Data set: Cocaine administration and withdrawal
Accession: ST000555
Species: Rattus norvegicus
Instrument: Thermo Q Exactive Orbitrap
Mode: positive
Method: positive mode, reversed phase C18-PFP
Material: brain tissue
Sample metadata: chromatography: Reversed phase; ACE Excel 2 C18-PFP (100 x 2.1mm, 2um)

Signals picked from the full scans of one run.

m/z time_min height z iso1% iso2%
329.4 2.10 3.4e4 - - -
439.0 2.11 1.2e5 - - -
261.1 2.11 5.7e4 - - -
152.2 2.11 4.6e4 - - -
590.8 2.11 4.0e4 - - -
238.2 2.12 1.4e5 - - -
509.8 2.12 9.7e4 1 18 17
237.2 2.12 4.7e4 - - -
645.3 2.12 3.4e4 1 66 -
832.1 2.12 3.2e4 - - -
368.1 2.13 8.8e4 1 23 -
645.8 2.13 4.9e4 - - -
468.7 2.13 3.9e4 - - -
240.1 2.13 3.2e4 - - -
553.1 2.13 3.2e4 1 38 -
626.8 2.13 3.1e4 1 45 -
403.1 2.14 1.4e5 1 28 6
295.1 2.14 9.6e4 1 17 -
374.7 2.14 8.8e4 - - -
380.2 2.14 3.5e4 - - -
523.4 2.14 3.4e4 - - -
390.2 2.15 7.7e4 - - -
357.3 2.15 7.5e4 - - -
393.2 2.15 5.0e4 1 41 -
280.0 2.15 3.8e4 - - -
423.4 2.15 7.9e4 1 25 -
258.8 2.15 4.7e4 - - -
228.3 2.16 3.9e4 - - -
259.0 2.17 5.5e4 - - -
445.9 2.17 4.5e4 - - -
544.1 2.17 4.1e4 1 27 -
360.1 2.17 3.6e4 1 38 -
229.2 2.17 3.4e4 - - -
264.0 2.17 3.2e4 - - -
588.3 2.18 1.2e5 - - -
441.4 2.18 1.0e5 - - -
499.0 2.18 6.1e4 1 30 -
501.2 2.18 4.2e4 1 41 -
588.7 2.19 1.5e5 - - -
253.2 2.19 1.1e5 1 21 -
